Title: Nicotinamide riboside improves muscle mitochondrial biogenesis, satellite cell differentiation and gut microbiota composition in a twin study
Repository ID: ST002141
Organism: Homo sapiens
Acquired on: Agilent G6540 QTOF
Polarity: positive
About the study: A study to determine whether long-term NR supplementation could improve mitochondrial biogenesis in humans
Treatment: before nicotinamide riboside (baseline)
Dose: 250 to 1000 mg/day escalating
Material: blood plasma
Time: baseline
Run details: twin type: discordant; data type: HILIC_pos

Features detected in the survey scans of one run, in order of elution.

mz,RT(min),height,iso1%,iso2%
224.175,4.28,5.1e2,-,-
244.191,4.29,1.1e3,-,-
333.299,4.29,6.0e2,-,-
384.347,4.30,1.0e3,-,-
223.156,4.30,4.7e2,-,-
469.435,4.30,4.6e2,-,-
141.102,4.30,4.5e2,-,-
484.411,4.30,4.1e2,-,-
197.129,4.30,3.9e2,-,-
356.075,4.30,3.8e2,-,-
394.165,4.31,9.4e2,-,-
408.180,4.31,8.4e2,-,-
391.343,4.31,6.4e2,-,-
257.223,4.31,6.1e2,-,-
242.224,4.31,5.6e2,-,-
175.109,4.31,4.8e2,-,-
498.402,4.31,3.8e2,-,-
337.143,4.32,1.6e3,-,-
312.156,4.32,8.9e2,-,-
226.179,4.32,8.6e2,-,-
794.548,4.32,8.0e2,78,-
172.098,4.32,7.9e2,-,-
364.142,4.32,5.5e2,-,-
359.125,4.33,7.8e2,-,-
428.384,4.33,5.6e2,-,-
180.048,4.33,4.0e2,-,-
202.118,4.34,1.3e3,-,-
129.102,4.34,1.1e3,-,-
157.135,4.34,6.3e2,-,-
193.142,4.34,6.2e2,-,-
376.100,4.34,3.8e2,-,-
156.113,4.35,1.1e3,-,-
265.036,4.35,1.0e3,-,-
218.092,4.35,8.0e2,-,-
541.231,4.35,6.8e2,-,-
471.113,4.35,6.6e2,-,-
446.131,4.35,4.8e2,-,-
473.134,4.35,4.6e2,-,-
598.253,4.35,4.4e2,-,-
130.065,4.36,2.0e3,-,-
117.058,4.36,1.9e3,-,-
115.055,4.36,1.7e3,-,-
142.065,4.36,1.5e3,-,-
170.061,4.36,1.2e3,-,-
688.170,4.36,1.1e3,36,-
158.083,4.36,8.3e2,-,-
136.076,4.36,8.2e2,-,-
210.160,4.36,7.9e2,-,-
432.118,4.36,7.4e2,-,-
867.542,4.36,7.0e2,-,-
475.133,4.36,6.7e2,-,-
870.279,4.36,6.6e2,-,-
145.081,4.36,6.1e2,-,-
402.098,4.36,5.6e2,-,-
446.137,4.36,4.5e2,-,-
688.515,4.36,4.1e2,-,-
568.231,4.36,4.1e2,-,-
131.162,4.36,4.1e2,-,-
350.113,4.36,4.0e2,-,-
309.227,4.36,4.0e2,-,-
176.130,4.37,1.7e3,-,-
249.135,4.37,1.1e3,-,-
157.077,4.37,1.1e3,-,-
59.060,4.37,7.4e2,-,-
133.083,4.37,7.1e2,-,-
520.058,4.37,6.6e2,-,-
131.070,4.37,5.7e2,-,-
115.086,4.38,1.5e3,-,-
375.099,4.38,9.9e2,-,-
430.158,4.38,6.1e2,-,-
170.129,4.39,7.5e2,-,-
333.303,4.39,4.6e2,-,-
300.203,4.39,4.5e2,-,-
234.222,4.39,4.1e2,-,-
227.174,4.40,9.8e2,-,-
226.159,4.40,9.5e2,-,-
469.394,4.40,6.1e2,-,-
237.232,4.40,5.7e2,-,-
72.080,4.41,1.1e3,-,-
272.234,4.41,5.4e2,-,-
139.050,4.41,5.2e2,-,-
541.446,4.41,5.2e2,-,-
381.336,4.41,4.3e2,-,-
242.221,4.42,5.8e2,-,-
422.351,4.42,4.4e2,-,-
288.226,4.42,4.3e2,-,-
708.496,4.42,3.7e2,-,-
702.540,4.43,4.5e2,-,-
497.425,4.44,7.3e2,-,-
237.170,4.44,6.8e2,-,-
111.091,4.44,5.3e2,-,-
380.256,4.44,4.3e2,-,-
680.520,4.45,4.0e2,-,-
168.123,4.46,9.3e2,-,-
322.284,4.46,6.5e2,-,-
312.324,4.46,6.2e2,-,-
96.921,4.46,5.8e2,-,-
316.320,4.46,5.7e2,-,-
381.342,4.46,4.8e2,-,-
141.102,4.46,3.9e2,-,-
223.153,4.47,6.0e2,-,-
338.146,4.47,4.7e2,-,-
155.081,4.47,4.2e2,-,-
185.164,4.47,4.1e2,-,-
382.380,4.48,8.2e2,-,-
226.181,4.48,6.8e2,-,-
208.135,4.48,6.0e2,-,-
213.196,4.48,4.7e2,-,-
354.345,4.48,4.2e2,-,-
263.138,4.49,9.6e2,-,-
195.186,4.49,5.1e2,-,-
257.224,4.49,4.3e2,-,-
283.173,4.49,4.0e2,-,-
149.023,4.49,3.8e2,-,-
199.131,4.50,5.2e2,-,-
378.327,4.50,3.9e2,-,-
391.284,4.51,1.3e3,-,-
289.294,4.52,4.5e2,-,-
440.380,4.52,4.4e2,-,-
176.140,4.52,4.2e2,-,-
453.397,4.52,4.2e2,-,-
197.129,4.52,4.0e2,-,-
114.056,4.53,1.2e3,-,-
384.349,4.53,1.1e3,-,-
469.435,4.54,6.4e2,-,-
243.136,4.54,5.3e2,-,-
378.322,4.54,3.9e2,-,-
171.149,4.54,3.9e2,-,-
169.132,4.54,3.7e2,-,-
644.401,4.55,1.2e3,-,-
428.338,4.55,8.3e2,-,-
794.548,4.55,7.8e2,71,-
69.069,4.55,5.2e2,-,-
126.110,4.55,3.8e2,-,-
222.113,4.56,8.8e2,-,-
300.202,4.56,4.4e2,-,-
394.166,4.57,7.8e2,-,-
565.566,4.57,5.5e2,-,-
541.453,4.57,4.6e2,-,-
206.103,4.57,4.3e2,-,-
153.100,4.57,4.1e2,-,-
615.488,4.58,5.0e2,-,-
497.423,4.59,6.9e2,-,-
644.495,4.59,5.0e2,-,-
229.199,4.59,4.3e2,-,-
339.346,4.60,1.4e3,-,-
105.954,4.60,1.0e3,-,-
174.124,4.60,8.0e2,-,-
175.106,4.60,5.0e2,-,-
659.514,4.60,4.4e2,-,-
111.055,4.60,3.9e2,-,-
223.154,4.61,6.6e2,-,-
256.175,4.61,6.2e2,-,-
145.101,4.61,5.3e2,-,-
223.218,4.61,4.5e2,-,-
165.111,4.61,3.8e2,-,-
158.068,4.62,1.0e3,-,-
382.381,4.62,1.0e3,41,-
359.124,4.62,7.5e2,-,-
142.097,4.62,7.4e2,-,-
243.288,4.62,6.2e2,-,-
180.050,4.62,6.0e2,-,-
145.985,4.62,5.6e2,-,-
203.062,4.62,5.5e2,-,-
272.232,4.62,5.1e2,-,-
453.399,4.62,4.7e2,-,-
130.050,4.63,8.8e2,-,-
295.214,4.63,6.7e2,-,-
204.124,4.63,6.2e2,-,-
428.336,4.63,5.3e2,-,-
333.299,4.63,5.3e2,-,-
378.328,4.63,4.3e2,-,-
224.174,4.63,4.1e2,-,-
363.312,4.63,4.0e2,-,-
224.129,4.64,1.3e3,-,-
708.502,4.64,6.5e2,-,-
251.185,4.64,6.3e2,-,-
392.290,4.64,4.6e2,-,-
435.322,4.64,3.9e2,-,-
199.179,4.64,3.9e2,-,-
266.221,4.65,5.0e2,-,-
251.154,4.65,4.7e2,-,-
469.392,4.66,4.9e2,-,-
208.134,4.66,4.4e2,-,-
80.947,4.67,1.2e3,-,-
241.154,4.67,9.8e2,-,-
707.491,4.67,8.5e2,-,-
685.431,4.67,4.7e2,-,-
513.415,4.67,4.7e2,-,-
450.315,4.69,5.7e2,-,-
193.144,4.69,5.2e2,-,-
559.517,4.70,4.3e2,-,-
355.281,4.71,1.2e3,-,-
1553.196,4.71,6.6e2,-,-
140.068,4.73,1.8e3,-,-
304.100,4.73,1.4e3,-,-
531.381,4.73,5.7e2,48,-
1417.222,4.73,5.5e2,-,-
77.068,4.73,4.2e2,-,-
273.167,4.74,6.3e2,-,-
668.863,4.74,5.5e2,-,-
89.287,4.74,4.4e2,-,-
413.320,4.75,7.0e2,-,-
385.290,4.75,5.5e2,-,-
65.604,4.75,4.5e2,-,-
399.305,4.76,1.4e3,28,-
872.828,4.76,9.6e2,-,-
1416.721,4.76,9.1e2,-,-
487.357,4.76,7.1e2,-,-
1519.207,4.76,4.5e2,-,-
908.823,4.76,4.2e2,-,-
1144.773,4.77,1.1e3,27,-
1280.751,4.77,1.1e3,30,-
457.347,4.77,7.9e2,-,-
1179.268,4.77,5.9e2,143,-
473.342,4.77,5.5e2,-,-
1043.293,4.77,5.4e2,-,-
1111.285,4.77,4.7e2,187,-
317.192,4.77,4.7e2,-,-
907.321,4.77,4.5e2,-,-
561.394,4.77,3.7e2,-,-
1586.688,4.78,2.0e3,49,16
1008.801,4.78,1.4e3,-,-
1076.785,4.78,1.4e3,23,-
443.332,4.78,1.2e3,38,-
1552.691,4.78,9.1e2,-,-
429.315,4.78,7.6e2,-,-
1587.192,4.78,6.6e2,150,-
804.837,4.78,5.8e2,-,-
941.314,4.78,5.6e2,-,-
840.834,4.78,4.5e2,-,-
501.373,4.78,4.3e2,-,-
55.073,4.78,4.1e2,-,-
341.265,4.78,3.8e2,-,-
217.104,4.79,1.5e3,-,-
1348.731,4.79,1.2e3,26,-
1484.705,4.79,9.6e2,56,-
54.923,4.79,7.0e2,-,-
1451.218,4.79,6.7e2,106,-
273.165,4.79,6.5e2,-,-
1247.259,4.79,6.5e2,168,-
369.296,4.79,5.5e2,-,-
1315.237,4.79,5.4e2,-,-
1077.286,4.79,5.0e2,-,-
940.813,4.80,1.3e3,-,-
1212.758,4.80,1.2e3,31,-
1519.703,4.80,7.8e2,37,-
556.438,4.80,7.7e2,-,-
1009.298,4.80,6.3e2,-,-
215.127,4.80,5.4e2,-,-
975.311,4.80,4.3e2,-,-
907.821,4.81,1.1e3,-,-
1383.226,4.81,6.2e2,150,-
259.152,4.81,5.6e2,-,-
243.286,4.81,4.7e2,-,-
559.512,4.81,4.4e2,-,-
628.492,4.81,3.9e2,-,-
587.546,4.81,3.8e2,-,-
250.177,4.82,8.3e2,-,-
322.284,4.82,5.3e2,-,-
265.112,4.82,4.0e2,-,-
615.484,4.83,4.8e2,-,-
1356.725,4.83,4.0e2,-,-
1424.721,4.83,4.0e2,-,-
1139.759,4.83,3.8e2,-,-
1100.757,4.84,7.9e2,-,-
1032.772,4.84,6.7e2,-,-
1168.745,4.84,6.3e2,-,-
1152.778,4.84,5.9e2,-,-
1519.715,4.84,3.8e2,76,-
608.877,4.85,1.3e3,-,-
828.804,4.85,9.2e2,-,-
1440.694,4.85,5.6e2,-,-
964.785,4.85,5.6e2,-,-
880.827,4.85,4.7e2,-,-
744.853,4.85,4.1e2,-,-
161.129,4.86,2.0e3,-,-
692.835,4.86,8.9e2,-,-
208.133,4.86,6.2e2,-,-
1304.720,4.86,5.7e2,-,-
1236.728,4.86,4.8e2,-,-
256.175,4.86,4.8e2,-,-
1288.744,4.86,4.7e2,-,-
1084.784,4.86,4.6e2,-,-
676.862,4.86,4.6e2,-,-
672.525,4.86,4.4e2,-,-
1238.725,4.86,3.9e2,-,-
702.531,4.86,3.8e2,-,-
760.821,4.87,9.5e2,-,-
360.323,4.87,8.1e2,-,-
948.812,4.87,5.3e2,-,-
830.807,4.87,4.9e2,-,-
193.144,4.87,4.7e2,-,-
123.055,4.87,4.3e2,-,-
1372.697,4.87,4.2e2,-,-
90.935,4.87,4.1e2,-,-
180.050,4.88,5.3e2,-,-
685.435,4.88,5.0e2,-,-
422.881,4.88,4.7e2,-,-
162.130,4.88,4.7e2,-,-
157.170,4.88,3.8e2,-,-
194.022,4.89,1.4e3,-,-
329.999,4.89,1.1e3,-,-
230.159,4.89,9.0e2,-,-
601.945,4.89,7.6e2,-,-
533.959,4.89,7.0e2,-,-
873.897,4.89,6.8e2,-,-
669.937,4.89,6.4e2,-,-
104.053,4.89,6.2e2,-,-
805.909,4.89,6.2e2,-,-
115.086,4.89,5.4e2,-,-
644.495,4.89,4.0e2,-,-
488.873,4.90,1.2e3,-,-
198.053,4.90,8.8e2,-,-
483.408,4.90,8.6e2,-,-
406.328,4.90,7.9e2,-,-
490.867,4.90,5.4e2,-,-
309.227,4.90,4.3e2,-,-
347.317,4.90,3.7e2,-,-
139.123,4.91,1.0e3,-,-
896.797,4.91,6.6e2,-,-
425.365,4.91,5.7e2,-,-
227.173,4.91,5.4e2,-,-
215.125,4.91,5.2e2,-,-
237.232,4.91,5.0e2,-,-
453.400,4.91,4.6e2,-,-
966.775,4.91,4.0e2,-,-
540.889,4.92,8.1e2,-,-
694.832,4.92,6.4e2,-,-
624.847,4.93,1.1e3,-,-
144.102,4.93,8.7e2,-,-
762.818,4.93,3.8e2,-,-
223.155,4.94,6.7e2,-,-
251.186,4.94,6.4e2,-,-
600.465,4.94,6.1e2,-,-
886.769,4.94,4.3e2,-,-
408.368,4.95,1.4e3,-,-
413.266,4.95,1.3e3,-,-
452.394,4.95,1.3e3,-,-
527.434,4.95,8.6e2,-,-
439.382,4.95,7.0e2,-,-
336.314,4.95,6.0e2,-,-
195.186,4.95,5.5e2,-,-
420.884,4.96,1.2e3,-,-
105.954,4.96,1.2e3,-,-
556.444,4.96,8.7e2,-,-
377.325,4.96,6.8e2,-,-
266.223,4.96,6.0e2,-,-
490.873,4.96,5.1e2,-,-
109.077,4.96,5.0e2,-,-
308.294,4.96,4.4e2,-,-
614.815,4.96,4.1e2,-,-
546.833,4.96,4.1e2,-,-
216.923,4.97,1.9e3,-,-
540.446,4.97,1.0e3,-,-
364.341,4.97,8.4e2,-,-
333.301,4.97,4.2e2,-,-
556.859,4.98,1.4e3,-,-
284.911,4.99,6.2e2,-,-
414.271,4.99,5.6e2,-,-
311.314,4.99,5.1e2,-,-
208.136,4.99,5.1e2,-,-
122.054,4.99,4.8e2,-,-
165.112,4.99,4.5e2,-,-
103.955,5.00,1.9e3,-,-
352.897,5.00,1.0e3,-,-
218.921,5.00,7.2e2,-,-
707.490,5.00,5.7e2,-,-
209.137,5.00,4.7e2,-,-
125.031,5.01,6.4e2,-,-
409.372,5.01,5.7e2,-,-
453.397,5.01,5.3e2,-,-
316.321,5.01,4.8e2,-,-
469.392,5.02,6.1e2,-,-
157.132,5.02,5.5e2,-,-
513.420,5.02,4.9e2,-,-
378.322,5.02,4.2e2,-,-
242.156,5.02,4.0e2,-,-
280.987,5.03,1.9e3,-,-
199.128,5.03,5.1e2,-,-
783.030,5.04,1.7e3,-,-
259.005,5.04,1.6e3,-,-
348.974,5.04,1.2e3,-,-
234.982,5.04,9.8e2,-,-
538.986,5.04,7.7e2,-,-
840.988,5.04,5.9e2,-,-
326.992,5.05,1.0e3,-,-
178.086,5.05,9.1e2,-,-
460.968,5.05,8.5e2,-,-
470.998,5.05,7.9e2,-,-
628.498,5.05,4.7e2,-,-
156.077,5.05,4.4e2,-,-
650.978,5.05,4.0e2,-,-
336.311,5.06,5.9e2,-,-
136.113,5.06,4.9e2,-,-
234.221,5.06,3.9e2,-,-
324.976,5.06,3.8e2,-,-
496.421,5.07,1.2e3,-,-
129.102,5.07,8.7e2,-,-
435.322,5.07,5.4e2,-,-
